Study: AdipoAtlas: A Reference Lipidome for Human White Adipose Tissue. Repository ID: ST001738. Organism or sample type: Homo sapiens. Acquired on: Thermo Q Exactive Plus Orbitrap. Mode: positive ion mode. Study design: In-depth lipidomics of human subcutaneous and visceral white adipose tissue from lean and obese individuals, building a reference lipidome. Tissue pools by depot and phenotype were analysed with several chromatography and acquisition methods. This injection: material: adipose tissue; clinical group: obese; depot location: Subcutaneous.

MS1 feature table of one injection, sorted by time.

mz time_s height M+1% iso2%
513.388 108 6.7e5 67 -
190.109 108 1.2e6 - -
391.321 108 4.6e5 26 -
431.314 109 2.0e6 31 -
497.236 109 1.7e6 - -
454.389 109 1.1e6 23 -
581.258 109 6.2e5 - -
447.287 109 5.2e5 - -
165.051 109 2.4e6 14 -
177.981 109 1.6e6 - -
202.000 109 8.2e5 - -
407.316 110 9.1e5 30 28
360.150 110 8.7e5 - -
788.537 110 8.1e5 81 -
176.983 110 7.3e5 - -
521.349 110 6.7e5 - -
341.263 110 5.3e5 - -
570.385 110 5.0e5 58 -
565.284 111 3.3e6 24 -
497.236 111 3.2e6 - -
358.368 111 1.4e6 23 -
556.370 111 1.2e6 63 -
581.258 111 8.1e5 - -
648.380 111 6.4e5 - -
492.364 111 6.0e5 - -
504.338 111 6.0e5 - -
201.997 111 5.8e5 - -
182.032 111 4.8e5 - -
245.027 112 4.7e5 - -
169.145 113 5.1e5 - -
497.236 113 2.5e6 - -
235.119 115 9.4e5 - -
170.118 115 8.2e5 - -
549.918 115 6.1e5 - -
185.117 115 5.7e5 - -
330.337 115 9.1e5 - -
392.301 115 4.5e5 - -
167.093 116 9.1e5 - -
231.116 116 1.8e6 - -
543.864 116 4.5e5 - -
340.260 117 2.6e6 - -
497.236 117 2.5e6 - -
362.241 117 1.6e6 21 -
625.284 117 1.4e6 - -
549.416 117 1.3e6 25 -
524.362 117 1.3e6 55 -
314.305 117 1.1e6 17 -
514.359 117 9.3e5 65 -
273.117 117 9.0e5 - -
535.401 117 8.3e5 56 -
328.321 117 7.7e5 18 -
235.013 117 7.4e5 - -
507.369 117 7.1e5 43 -
462.291 117 7.0e5 - -
300.281 117 6.5e5 - -
302.305 117 6.3e5 17 -
214.161 117 6.3e5 - -
504.338 117 6.3e5 - -
810.550 117 6.0e5 80 -
264.232 117 5.7e5 - -
824.565 117 5.2e5 79 -
219.174 117 5.0e5 - -
298.347 117 4.6e5 - -
165.077 119 9.7e5 - -
171.102 119 7.8e5 - -
199.039 122 2.4e6 - -
298.274 122 2.0e6 19 -
289.293 122 1.7e6 - -
171.102 122 1.7e6 11 -
251.135 122 1.2e6 13 -
273.117 122 1.2e6 - -
364.269 122 1.0e6 - -
362.241 122 1.0e6 - -
543.362 122 8.1e5 16 -
322.272 122 6.1e5 - -
284.259 122 5.0e5 - -
369.225 122 4.4e5 - -
191.103 122 1.0e6 - -
374.579 122 4.7e5 59 -
211.110 123 4.7e5 - -
165.114 123 1.5e6 - -
223.064 124 7.0e5 - -
215.089 124 4.5e5 - -
161.082 125 2.0e6 - -
192.125 125 1.8e6 - -
625.284 125 1.7e6 - -
167.093 125 9.7e5 - -
152.118 125 9.1e5 - -
548.364 125 8.7e5 - -
218.140 125 5.2e5 - -
272.259 125 5.1e5 - -
171.102 126 8.0e5 - -
191.129 127 4.5e5 - -
541.263 128 2.8e6 30 -
609.310 128 2.5e6 - -
165.051 128 1.5e6 - -
625.284 128 9.1e5 - -
272.186 129 2.4e6 15 -
246.243 130 1.8e6 - -
571.430 130 1.1e6 58 -
578.383 130 5.6e5 61 -
541.263 131 1.3e6 - -
419.775 131 5.4e5 20 -
653.336 131 5.1e5 - -
202.109 132 1.2e6 - -
167.093 132 1.1e6 - -
200.093 132 6.6e5 - -
546.375 132 6.5e5 63 -
173.082 132 6.0e5 - -
167.093 135 6.4e5 - -
525.289 137 6.4e5 - -
609.310 137 4.6e5 - -
192.125 137 2.0e6 - -
168.113 137 5.8e5 - -
304.264 137 5.1e5 23 -
333.207 139 2.5e6 31 -
158.973 139 1.4e6 - -
218.212 140 2.7e6 11 -
324.694 140 1.4e6 31 -
235.129 140 7.2e5 - -
165.114 140 3.2e6 - -
167.093 140 1.2e6 10 7
202.109 140 9.4e5 - -
231.136 140 8.0e5 - -
218.140 140 5.7e5 - -
183.124 140 5.0e5 - -
220.156 140 4.4e5 - -
317.143 142 1.4e6 13 -
295.162 142 1.1e6 - -
593.443 142 1.1e6 88 -
436.327 142 6.0e5 24 -
186.996 142 5.5e5 - -
669.310 143 1.4e6 29 -
155.129 143 9.1e5 - -
592.391 143 9.1e5 22 -
208.156 143 5.6e5 - -
169.145 143 5.4e5 - -
197.001 144 9.9e5 - -
155.974 144 7.5e5 - -
555.365 144 6.9e5 37 -
832.563 144 5.0e5 - -
278.186 145 1.8e6 28 -
202.109 145 1.1e6 10 -
187.098 145 4.9e5 - -
154.098 147 2.6e6 7 -
150.113 147 1.5e6 13 -
565.375 147 8.0e5 64 -
568.388 147 7.5e5 67 -
377.233 147 6.9e5 - -
579.427 147 6.5e5 76 -
601.404 147 5.0e5 53 -
183.102 148 9.2e5 - -
165.114 149 3.3e6 - -
186.996 150 5.5e5 - -
244.227 150 4.9e5 - -
158.013 150 2.8e6 4 -
248.222 150 8.1e5 - -
408.296 151 2.0e6 23 -
199.039 151 1.7e6 - -
413.251 151 1.2e6 21 -
193.109 151 5.9e5 - -
314.233 151 5.3e5 - -
233.915 153 4.6e5 - -
235.913 153 4.5e5 - -
323.473 155 5.0e5 - -
197.001 155 4.9e5 - -
615.456 156 1.2e6 69 -
430.961 156 5.4e5 84 -
697.362 156 1.7e6 35 -
587.388 156 1.4e6 59 -
613.341 157 3.0e6 29 -
629.315 157 1.2e6 - -
188.092 157 1.2e6 11 -
313.210 157 6.3e5 27 -
623.417 157 6.2e5 73 -
304.696 157 5.4e5 30 -
357.698 158 1.0e6 - -
601.440 158 5.5e5 78 -
212.074 158 3.0e6 - -
339.188 159 1.6e6 13 -
609.903 160 9.9e5 40 -
590.401 160 5.5e5 60 -
604.354 160 4.7e5 23 -
361.169 161 3.4e6 12 -
264.232 161 3.3e6 19 -
697.362 161 2.9e6 34 7
613.341 161 2.9e6 26 7
219.175 161 2.1e6 21 -
279.155 161 1.4e6 12 -
629.315 161 1.2e6 28 -
336.568 161 8.1e5 67 -
186.996 161 6.5e5 - -
270.279 162 1.9e6 19 -
609.401 162 1.3e6 31 -
713.336 162 1.0e6 34 -
170.959 162 7.5e5 - -
504.348 162 7.2e5 70 -
302.306 162 6.7e5 26 -
231.021 162 6.5e5 - -
254.175 162 6.4e5 - -
